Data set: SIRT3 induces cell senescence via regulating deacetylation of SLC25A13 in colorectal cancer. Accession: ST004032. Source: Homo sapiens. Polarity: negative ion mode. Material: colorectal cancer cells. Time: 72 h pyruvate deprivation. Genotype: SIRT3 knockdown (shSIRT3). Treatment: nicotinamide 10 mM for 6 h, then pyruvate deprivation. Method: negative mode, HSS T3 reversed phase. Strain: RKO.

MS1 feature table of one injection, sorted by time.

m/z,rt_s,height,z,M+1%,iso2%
269.211,749,1.5e6,1,13,-
271.227,749,1.3e6,-,-,-
163.061,749,1.0e6,-,-,-
136.890,749,7.9e5,-,-,-
317.211,749,7.4e5,-,-,-
132.018,749,2.0e5,-,-,-
91.028,749,1.8e5,-,-,-
106.035,749,1.7e5,-,-,-
131.035,750,2.2e6,-,-,-
118.039,750,1.1e6,-,-,-
172.061,750,1.0e6,-,-,-
122.034,750,8.3e5,-,-,-
269.130,750,8.2e5,1,20,-
92.024,750,7.9e5,-,-,-
379.178,750,7.2e5,-,-,-
90.008,750,6.9e5,-,-,-
198.077,750,6.3e5,-,-,-
325.273,750,5.7e5,-,-,-
346.285,750,4.9e5,-,-,-
108.018,750,4.8e5,-,-,-
133.012,750,4.5e5,-,-,-
506.287,750,4.3e5,1,48,-
149.045,750,3.9e5,-,-,-
765.524,750,3.9e5,-,-,-
502.292,750,3.6e5,-,-,-
347.258,750,3.5e5,-,-,-
97.929,750,3.4e5,-,-,-
115.878,750,3.3e5,-,-,-
384.256,750,3.3e5,-,-,-
727.545,750,3.3e5,-,-,-
202.071,750,3.0e5,-,-,-
287.222,750,3.0e5,-,-,-
768.548,750,2.9e5,-,-,-
218.067,750,2.8e5,-,-,-
158.045,750,2.8e5,-,-,-
552.271,750,2.7e5,-,-,-
508.304,750,2.5e5,-,-,-
204.087,750,2.4e5,-,-,-
752.555,750,2.4e5,-,-,-
190.072,750,2.3e5,-,-,-
216.087,750,2.3e5,-,-,-
709.608,750,2.2e5,-,-,-
341.194,750,2.2e5,-,-,-
666.602,750,2.1e5,-,-,-
494.287,750,2.0e5,-,-,-
687.478,750,1.9e5,-,-,-
177.076,750,1.9e5,-,-,-
300.199,750,1.8e5,-,-,-
354.264,751,1.8e6,1,23,-
352.248,751,1.8e6,1,21,-
338.232,751,1.3e6,-,-,-
295.227,751,7.7e5,-,-,-
171.101,751,5.9e5,-,-,-
327.216,751,5.6e5,-,-,-
321.242,751,4.0e5,-,-,-
336.253,751,3.8e5,-,-,-
324.253,751,3.7e5,-,-,-
199.096,751,3.6e5,-,-,-
468.180,751,2.8e5,-,-,-
534.318,751,2.3e5,-,-,-
322.237,751,2.2e5,-,-,-
536.298,751,2.2e5,-,-,-
309.242,751,1.9e5,-,-,-
136.039,751,1.8e5,-,-,-
142.927,752,2.2e6,-,-,-
313.237,752,1.9e6,1,18,-
114.932,752,1.7e6,-,-,-
134.045,752,1.7e6,-,-,-
101.932,752,1.6e6,-,-,-
340.248,752,1.1e6,-,-,-
312.253,752,8.9e5,-,-,-
231.930,752,8.9e5,-,-,-
98.937,752,8.9e5,-,-,-
311.221,752,8.3e5,-,-,-
398.253,752,6.3e5,-,-,-
366.263,752,5.4e5,-,-,-
102.930,752,5.4e5,-,-,-
315.253,752,3.9e5,-,-,-
400.146,752,3.8e5,-,-,-
329.232,752,3.5e5,-,-,-
306.242,752,2.8e5,-,-,-
186.112,752,2.3e5,-,-,-
582.282,752,2.1e5,-,-,-
257.211,752,2.1e5,-,-,-
227.104,752,2.0e5,-,-,-
134.920,752,2.0e5,-,-,-
463.282,752,2.0e5,-,-,-
294.181,752,1.7e5,-,-,-
646.424,753,1.9e6,1,40,11
722.511,753,1.6e6,1,51,20
370.276,753,1.6e6,1,24,-
700.526,753,1.5e6,1,40,-
740.521,753,1.4e6,1,51,-
165.018,753,1.4e6,-,-,-
692.617,753,1.3e6,1,45,-
383.290,753,1.3e6,-,-,-
766.536,753,9.5e5,1,50,-
750.543,753,8.8e5,1,41,-
133.922,753,8.2e5,-,-,-
326.232,753,8.1e5,1,20,-
327.253,753,8.1e5,-,-,-
865.499,753,7.8e5,1,67,29
100.924,753,7.7e5,-,-,-
764.520,753,7.7e5,-,-,-
688.490,753,6.8e5,1,42,-
410.175,753,6.8e5,-,-,-
594.339,753,6.0e5,-,-,-
738.505,753,5.9e5,1,51,-
726.541,753,5.8e5,-,-,-
377.271,753,5.8e5,-,-,-
749.526,753,5.5e5,-,-,-
397.167,753,5.4e5,-,-,-
686.474,753,5.3e5,-,-,-
773.531,753,5.0e5,-,-,-
712.489,753,5.0e5,1,38,-
746.510,753,4.3e5,1,49,-
130.927,753,4.3e5,-,-,-
762.502,753,3.5e5,1,53,-
489.275,753,3.5e5,-,-,-
580.492,753,3.3e5,-,-,-
672.495,753,3.1e5,-,-,-
485.281,753,3.0e5,-,-,-
788.518,753,2.9e5,-,-,-
728.520,753,2.6e5,-,-,-
698.510,753,2.5e5,-,-,-
374.245,753,2.3e5,-,-,-
732.515,753,2.2e5,-,-,-
426.170,753,2.2e5,-,-,-
218.102,753,2.1e5,-,-,-
770.567,753,2.0e5,-,-,-
690.601,753,1.8e5,-,-,-
355.284,753,1.7e5,-,-,-
123.900,753,1.7e5,-,-,-
388.154,754,2.2e6,1,24,-
464.313,754,5.7e5,1,28,-
115.923,754,4.9e5,-,-,-
301.070,754,2.1e5,-,-,-
323.170,755,1.2e6,-,-,-
319.226,755,4.6e5,-,-,-
399.183,755,4.0e5,-,-,-
397.305,756,2.2e6,-,-,-
107.042,756,1.5e6,-,-,-
384.274,756,4.4e5,-,-,-
541.332,756,2.2e5,-,-,-
119.023,756,1.9e5,-,-,-
183.933,757,1.5e6,-,-,-
531.164,757,4.0e5,-,-,-
196.024,757,3.7e5,-,-,-
184.933,757,1.7e5,-,-,-
141.018,758,2.0e5,-,-,-
205.965,759,5.5e5,-,-,-
409.305,759,5.1e5,-,-,-
91.028,761,1.9e5,-,-,-
181.070,762,1.9e5,-,-,-
134.045,763,1.8e6,-,-,-
410.289,763,2.1e5,-,-,-
140.033,763,1.7e5,-,-,-
319.226,764,1.0e6,-,-,-
172.096,764,1.7e5,-,-,-
563.341,765,2.7e5,-,-,-
257.211,768,8.6e5,-,-,-
342.263,768,5.3e5,-,-,-
295.227,768,4.3e5,-,-,-
188.093,768,1.8e5,-,-,-
401.141,769,1.5e6,1,29,-
110.034,769,1.1e6,-,-,-
191.056,769,1.0e6,1,10,-
120.055,769,8.4e5,-,-,-
116.024,769,5.4e5,-,-,-
381.194,769,5.1e5,-,-,-
115.923,769,2.4e5,-,-,-
91.028,769,2.4e5,-,-,-
356.225,769,2.0e5,-,-,-
252.099,769,1.9e5,-,-,-
220.145,769,1.9e5,-,-,-
141.018,769,1.8e5,-,-,-
301.216,770,1.8e6,1,22,-
90.008,770,4.9e5,-,-,-
96.836,770,4.2e5,-,-,-
104.024,770,2.6e5,-,-,-
275.010,770,1.8e5,-,-,-
762.526,770,1.8e5,-,-,-
203.938,772,2.6e5,-,-,-
271.227,772,2.2e6,1,15,-
750.524,772,2.6e5,1,52,-
255.195,773,1.0e6,-,-,-
118.925,773,3.0e5,-,-,-
283.227,774,3.2e5,-,-,-
368.279,774,1.8e5,-,-,-
107.043,775,1.5e6,-,-,-
517.184,775,5.8e5,-,-,-
194.972,775,5.1e5,-,-,-
377.141,775,4.0e5,-,-,-
106.035,775,2.0e5,-,-,-
356.279,776,2.6e5,-,-,-
131.035,778,1.1e6,-,-,-
277.216,778,2.4e5,-,-,-
91.028,778,1.8e5,-,-,-
99.924,779,2.2e6,-,-,-
297.242,779,1.6e6,1,21,-
523.347,779,1.0e6,1,31,-
416.242,780,6.1e5,-,-,-
398.232,780,5.5e5,-,-,-
400.248,780,5.4e5,-,-,-
499.175,780,5.1e5,-,-,-
343.226,780,5.1e5,-,-,-
359.221,780,3.0e5,-,-,-
373.237,780,2.3e5,-,-,-
134.045,782,1.8e6,-,-,-
91.028,783,1.9e5,-,-,-
196.970,784,2.5e5,-,-,-
131.034,785,9.3e5,-,-,-
134.058,785,2.4e5,-,-,-
187.105,785,1.8e5,-,-,-
371.151,786,6.7e5,-,-,-
354.149,786,5.0e5,-,-,-
356.243,786,4.0e5,-,-,-
339.213,786,3.4e5,-,-,-
383.254,786,3.3e5,-,-,-
225.221,786,2.7e5,-,-,-
228.993,786,1.9e5,-,-,-
134.045,787,1.8e6,-,-,-
99.018,787,4.5e5,-,-,-
115.914,787,2.4e5,-,-,-
292.238,787,2.2e5,-,-,-
227.200,788,2.5e5,-,-,-
85.002,789,1.4e6,-,-,-
149.023,789,1.8e5,-,-,-
173.117,789,1.7e5,-,-,-
388.248,790,5.6e5,-,-,-
690.393,790,4.3e5,1,65,-
326.269,790,2.6e5,-,-,-
401.162,790,2.1e5,-,-,-
432.159,790,2.0e5,-,-,-
374.232,791,1.7e6,1,22,-
319.226,791,1.6e6,1,26,-
376.248,791,1.5e6,1,26,-
335.222,791,1.2e6,-,-,-
317.211,791,1.1e6,1,24,-
165.018,791,9.5e5,-,-,-
349.237,791,6.0e5,-,-,-
360.217,791,5.7e5,-,-,-
360.253,791,5.0e5,-,-,-
333.206,791,4.6e5,-,-,-
115.923,791,4.4e5,-,-,-
358.238,791,4.3e5,-,-,-
390.227,791,3.2e5,-,-,-
362.232,791,2.9e5,-,-,-
327.289,791,2.7e5,-,-,-
223.096,791,2.4e5,-,-,-
331.227,791,2.1e5,-,-,-
99.043,791,2.0e5,-,-,-
353.232,791,1.9e5,-,-,-
251.128,791,1.8e5,-,-,-
85.028,791,1.8e5,-,-,-
134.920,791,1.7e5,-,-,-
225.112,791,1.7e5,-,-,-
78.957,791,1.7e5,-,-,-
370.277,792,1.2e6,1,28,-
431.336,792,5.0e5,-,-,-
585.355,792,5.0e5,-,-,-
285.242,792,2.9e5,-,-,-
130.927,792,2.7e5,-,-,-
183.065,792,2.5e5,-,-,-
356.261,792,2.3e5,-,-,-
162.066,792,2.1e5,-,-,-
490.165,792,2.0e5,-,-,-
301.070,792,1.9e5,-,-,-
154.013,792,1.8e5,-,-,-
326.232,793,1.7e6,-,-,-
285.206,793,1.6e6,-,-,-
324.217,793,1.6e6,-,-,-
131.035,793,1.5e6,-,-,-
314.215,793,1.4e6,1,25,-
377.271,793,1.0e6,-,-,-
310.201,793,9.7e5,-,-,-
283.190,793,9.1e5,-,-,-
146.920,793,9.0e5,-,-,-
312.217,793,8.5e5,-,-,-
132.055,793,7.9e5,-,-,-
337.204,793,7.7e5,-,-,-
171.066,793,7.0e5,-,-,-
171.101,793,6.9e5,-,-,-
365.230,793,6.5e5,-,-,-
231.930,793,6.5e5,-,-,-
284.222,793,6.3e5,-,-,-
133.922,793,6.2e5,-,-,-
370.222,793,5.2e5,-,-,-
267.195,793,5.0e5,-,-,-
582.508,793,4.8e5,1,47,-
98.937,793,4.8e5,-,-,-
318.254,793,4.1e5,-,-,-
299.185,793,3.9e5,-,-,-
380.164,793,3.9e5,-,-,-
200.092,793,3.6e5,-,-,-
666.602,793,3.5e5,-,-,-
726.541,793,3.5e5,-,-,-
187.061,793,3.2e5,-,-,-
278.211,793,3.2e5,-,-,-
188.056,793,3.2e5,-,-,-
446.375,793,3.0e5,-,-,-
144.055,793,3.0e5,-,-,-
281.211,793,2.9e5,-,-,-
212.093,793,2.8e5,-,-,-
239.104,793,2.8e5,-,-,-
177.076,793,2.7e5,-,-,-
287.222,793,2.6e5,-,-,-
750.541,793,2.6e5,-,-,-
161.081,793,2.6e5,-,-,-
210.077,793,2.6e5,-,-,-
211.072,793,2.5e5,-,-,-
96.836,793,2.4e5,-,-,-
189.076,793,2.4e5,-,-,-
281.066,793,2.4e5,-,-,-
204.087,793,2.2e5,-,-,-
489.258,793,2.2e5,-,-,-
186.112,793,2.1e5,-,-,-
216.087,793,2.1e5,-,-,-
227.104,793,2.0e5,-,-,-
433.331,793,2.0e5,-,-,-
201.076,793,2.0e5,-,-,-
132.018,793,1.8e5,-,-,-
241.083,793,1.8e5,-,-,-
237.088,793,1.8e5,-,-,-
218.102,793,1.7e5,-,-,-
253.216,794,2.0e6,1,23,-
329.247,794,1.1e6,-,-,-
186.077,794,8.7e5,-,-,-
370.294,794,6.1e5,-,-,-
298.201,794,5.7e5,-,-,-
418.258,794,5.6e5,-,-,-
175.061,794,4.1e5,-,-,-
338.232,794,4.1e5,-,-,-
299.221,794,3.5e5,-,-,-
160.050,794,2.5e5,-,-,-
369.136,794,2.3e5,-,-,-
690.601,794,2.3e5,-,-,-
138.029,794,2.3e5,-,-,-
169.050,794,2.2e5,-,-,-
746.507,794,2.1e5,-,-,-
97.002,794,2.0e5,-,-,-
165.040,794,1.9e5,-,-,-
137.045,794,1.9e5,-,-,-
105.044,794,1.7e5,-,-,-
429.172,795,1.9e6,1,32,-
173.045,795,3.5e5,-,-,-
89.013,795,2.2e5,-,-,-
114.934,796,3.0e5,-,-,-
209.065,796,2.6e5,-,-,-
460.309,797,4.3e5,-,-,-
143.069,797,2.5e5,-,-,-
196.024,797,2.4e5,-,-,-
459.325,797,1.8e5,-,-,-
157.085,800,2.0e5,-,-,-
358.241,801,6.8e5,-,-,-
338.232,801,4.8e5,-,-,-
213.112,801,2.6e5,-,-,-
377.162,801,2.4e5,-,-,-
115.879,801,2.3e5,-,-,-
150.065,801,2.1e5,-,-,-
378.274,801,2.0e5,-,-,-
325.200,801,1.9e5,-,-,-
285.242,802,1.9e6,1,20,-
279.232,802,1.6e6,1,23,-
142.927,802,1.5e6,-,-,-
311.222,802,1.2e6,-,-,-
121.050,802,1.1e6,-,-,-
101.932,802,1.1e6,-,-,-
554.477,802,8.7e5,1,37,-
293.211,802,8.6e5,-,-,-
134.034,802,8.5e5,-,-,-
370.277,802,8.3e5,-,-,-
295.227,802,8.3e5,-,-,-
364.248,802,8.1e5,-,-,-
199.096,802,7.4e5,-,-,-
147.066,802,7.0e5,-,-,-
92.024,802,6.8e5,-,-,-
722.512,802,6.7e5,-,-,-
165.017,802,6.4e5,-,-,-
309.206,802,5.6e5,-,-,-
100.924,802,4.6e5,-,-,-
380.243,802,4.4e5,-,-,-
150.029,802,4.0e5,-,-,-
344.269,802,3.9e5,-,-,-
115.915,802,3.9e5,-,-,-
201.112,802,3.4e5,-,-,-
325.237,802,3.2e5,-,-,-
708.612,802,3.1e5,-,-,-
307.227,802,3.0e5,-,-,-
750.539,802,2.8e5,-,-,-
98.947,802,2.6e5,-,-,-
227.127,802,2.6e5,-,-,-
141.019,802,2.3e5,-,-,-
313.237,802,2.3e5,-,-,-
356.261,802,2.3e5,-,-,-
214.072,802,2.3e5,-,-,-
199.072,802,2.3e5,-,-,-
160.061,802,2.2e5,-,-,-
346.214,802,2.2e5,-,-,-
200.056,802,2.2e5,-,-,-
